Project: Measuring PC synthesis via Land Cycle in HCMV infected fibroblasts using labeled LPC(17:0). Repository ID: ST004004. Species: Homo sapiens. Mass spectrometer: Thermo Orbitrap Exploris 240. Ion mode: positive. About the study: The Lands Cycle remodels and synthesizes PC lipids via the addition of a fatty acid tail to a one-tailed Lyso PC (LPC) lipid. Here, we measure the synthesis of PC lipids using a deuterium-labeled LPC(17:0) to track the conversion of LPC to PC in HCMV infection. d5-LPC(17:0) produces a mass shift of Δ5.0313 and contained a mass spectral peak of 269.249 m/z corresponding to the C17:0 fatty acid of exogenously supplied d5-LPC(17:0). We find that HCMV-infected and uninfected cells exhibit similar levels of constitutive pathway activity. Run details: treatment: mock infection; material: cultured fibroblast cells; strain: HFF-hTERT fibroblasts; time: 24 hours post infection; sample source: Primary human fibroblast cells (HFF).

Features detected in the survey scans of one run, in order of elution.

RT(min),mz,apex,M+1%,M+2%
14.06,1060.9982,5.8e4,91,-
14.07,759.6981,5.3e5,60,15
14.07,838.8363,4.4e5,74,26
14.07,754.7428,2.8e5,68,-
14.07,1040.9559,1.0e5,75,-
14.07,796.7895,7.6e4,-,-
14.07,775.6721,6.4e4,77,-
14.09,836.8204,7.7e4,63,-
14.09,862.8362,5.2e4,-,-
14.10,801.6876,2.2e5,58,-
14.10,850.8362,2.2e5,75,-
14.10,822.8052,1.8e5,66,-
14.10,964.9258,1.2e5,85,-
14.10,807.7694,1.0e5,75,-
14.10,972.9300,5.7e4,-,-
14.10,853.7009,5.5e4,-,-
14.11,904.8317,1.1e5,-,-
14.11,1049.0195,8.6e4,65,-
14.11,1151.0662,4.9e4,-,-
14.13,1126.0542,5.1e4,-,-
14.13,1276.8539,5.1e4,190,-
14.14,1066.9730,7.0e4,-,-
14.14,1002.9200,5.5e4,-,-
14.15,990.9414,3.3e5,71,27
14.15,1458.2749,6.2e4,99,-
14.17,1075.0356,2.2e5,73,28
14.17,995.8963,8.7e4,75,-
14.17,1061.0196,5.5e4,-,-
14.21,1016.9567,2.3e5,76,31
14.21,1101.0511,1.6e5,101,44
14.21,1021.9119,6.8e4,73,-
14.22,1457.2708,8.2e4,-,-
14.24,878.8167,9.9e4,-,-
14.25,1314.3626,8.0e4,182,-
14.25,1042.9726,7.6e4,90,-
14.25,1127.0666,6.0e4,88,-
14.25,878.8675,6.0e4,-,-
14.25,1460.2896,5.1e4,-,-
14.26,799.7293,7.7e4,54,-
14.29,794.7738,5.5e4,-,-
14.32,948.9305,6.4e4,77,-
14.32,953.8858,5.8e4,-,-
14.32,1033.0243,5.0e4,101,-
14.36,1059.0401,5.0e4,-,-
14.37,1351.3722,7.7e4,159,-
14.37,975.9498,5.2e4,-,-
14.37,978.9200,4.9e4,84,-
14.43,1004.9357,5.4e4,61,-
14.44,1365.1463,1.1e5,128,53
14.46,1281.0522,3.2e5,92,59
14.46,1286.0069,8.9e4,87,44
14.47,782.7740,1.5e5,-,-
14.48,787.7292,2.2e5,72,16
14.48,866.8675,2.2e5,57,-
14.48,369.3515,2.1e5,37,-
14.50,1388.3821,1.0e5,118,-
14.50,808.7896,8.4e4,-,-
14.50,813.7449,7.5e4,-,-
14.51,892.8833,8.2e4,89,-
14.51,1018.9726,6.8e4,65,-
14.52,1044.9883,5.4e4,74,-
14.57,1071.0041,4.9e4,-,-
14.59,1425.3912,9.4e4,123,-
14.66,904.8314,9.9e4,-,-
14.70,1462.4016,8.3e4,127,-
14.72,1263.1872,1.0e5,110,50
14.74,1006.9514,6.1e4,73,-
14.78,1032.9667,7.8e4,76,-
14.80,1499.9097,1.1e5,109,-
14.80,1502.4081,7.1e4,-,-
14.89,1536.4196,7.8e4,156,-
14.95,878.8164,9.0e4,-,-
14.99,1573.4293,5.3e4,127,-
15.06,768.7067,5.1e4,-,-
15.11,907.2585,5.1e4,-,-
15.14,1331.2497,2.1e5,104,66
15.14,1415.3430,5.1e4,111,-
15.14,1337.2087,5.0e4,-,-
15.15,1648.4484,9.1e4,72,-
15.17,1648.9474,8.5e4,82,40
15.24,579.2716,5.6e4,-,-
15.25,1685.4560,8.0e4,70,89
15.26,1685.9568,7.3e4,-,-
15.33,1722.4671,5.7e4,129,-
15.39,1759.4748,5.2e4,178,-
15.42,601.4861,5.7e4,-,-
15.46,878.8165,8.0e4,-,-
15.47,904.8317,1.1e5,-,-
15.47,492.4254,8.0e4,-,-
15.54,1399.3122,1.2e5,70,54
15.54,878.8166,8.4e4,-,-
15.58,835.2374,5.3e4,-,-
15.68,517.4466,1.2e5,-,-
15.72,760.5842,1.9e5,-,-
15.72,665.5692,6.0e4,37,-
15.73,741.6792,5.8e4,-,-
15.73,838.7846,5.3e4,-,-
15.85,415.2115,7.0e4,-,-
15.92,436.2330,5.0e4,-,-
15.95,512.3369,5.0e4,-,-
16.14,703.5842,6.9e4,-,-
16.18,507.3654,9.6e4,-,-
16.20,811.7569,6.2e4,-,-
16.20,838.7844,4.9e4,-,-
16.21,509.2120,5.8e4,-,-
16.24,880.7433,6.2e4,-,-
16.24,565.4344,4.9e4,-,-
16.27,559.4930,6.5e4,-,-
16.31,661.4924,5.2e4,-,-
16.32,904.8317,9.1e4,-,-
16.36,414.2695,2.5e5,-,-
16.46,968.8625,5.2e4,-,-
16.46,794.4468,4.9e4,-,-
16.47,658.4099,6.3e4,-,-
16.48,424.2175,1.8e5,-,-
16.48,988.9235,7.7e4,-,-
16.48,454.2281,7.3e4,-,-
16.48,954.8474,6.1e4,-,-
16.48,963.9136,5.7e4,-,-
16.51,535.3968,3.7e5,-,-
16.58,943.8506,5.4e4,-,-
16.70,497.3815,1.2e5,27,-
16.75,417.1439,7.5e4,-,-
16.75,593.4658,5.2e4,-,-
16.76,412.1885,6.7e4,-,-
16.81,585.4835,5.1e4,-,-
16.83,726.3688,6.8e4,-,-
16.88,962.9091,6.0e4,-,-
16.90,355.0699,5.4e4,-,-
16.91,707.3545,7.4e4,-,-
16.91,970.8782,5.3e4,-,-
16.92,423.2142,6.0e5,-,-
16.92,472.2175,1.0e5,-,-
16.94,400.1811,5.2e5,-,-
16.94,441.1883,8.1e4,-,-
16.95,517.2195,7.5e4,-,-
16.95,482.4284,4.9e4,-,-
16.96,425.1360,5.0e4,-,-
16.99,526.4312,5.8e4,-,-
17.02,282.2791,5.8e4,-,-
17.03,906.8469,5.2e4,-,-
17.05,904.8298,6.0e4,-,-
17.06,401.1845,6.9e4,-,-
17.06,349.2588,4.9e4,-,-
17.07,663.6113,7.1e4,-,-
17.07,766.5799,6.0e4,-,-
17.09,478.3890,5.1e5,-,-
17.09,399.3661,8.4e4,-,-
17.09,521.4393,5.0e4,-,-
17.10,675.5528,1.4e5,-,-
17.10,443.2312,6.0e4,-,-
17.14,483.2716,4.2e5,-,-
17.14,471.2141,2.5e5,-,-
17.14,683.3184,1.9e5,-,-
17.14,904.8303,8.3e4,-,-
17.17,419.2621,1.5e5,-,-
17.17,878.8163,8.0e4,-,-
17.18,381.2975,8.7e4,-,-
17.24,420.2461,5.6e4,-,-
17.24,611.4133,5.5e4,-,-
17.25,419.3156,1.7e5,-,-
17.25,757.3550,5.1e4,-,-
17.25,681.4830,4.9e4,-,-
17.27,499.1833,7.6e4,-,-
17.28,508.1917,4.9e4,-,-
17.29,427.1726,3.0e5,-,-
17.32,904.8307,8.8e4,-,-
17.32,978.8472,7.0e4,-,-
17.33,531.2716,1.9e5,38,-
17.33,212.2009,5.2e4,-,-
17.38,479.3196,1.9e5,-,-
17.38,569.3665,1.8e5,-,-
17.38,568.2491,5.1e4,-,-
17.39,453.2247,2.1e5,-,-
17.39,878.8152,8.4e4,-,-
17.39,752.3996,5.5e4,-,-
17.39,540.5349,4.9e4,-,-
17.40,490.2280,2.7e5,-,-
17.42,684.3218,8.4e4,-,-
17.42,773.3650,5.2e4,-,-
17.47,225.1961,9.2e4,-,-
17.50,469.2196,1.9e5,-,-
17.50,457.1364,1.1e5,27,-
17.50,713.6479,7.3e4,-,-
17.54,728.6667,7.8e4,-,-
17.55,626.2328,4.9e4,-,-
17.58,568.3630,4.1e5,-,-
17.58,484.1553,1.9e5,-,-
17.58,341.1746,5.4e4,-,-
17.59,610.4099,1.3e5,-,-
17.61,466.1447,7.6e4,-,-
17.61,396.3472,5.1e4,-,-
17.62,550.3526,2.1e5,-,-
17.62,631.4817,6.0e4,-,-
17.64,526.2023,1.1e5,-,-
17.64,878.8167,8.0e4,-,-
17.64,678.3631,7.0e4,-,-
17.69,904.8309,8.3e4,-,-
17.70,601.5231,1.2e5,-,-
17.70,366.3213,5.0e4,-,-
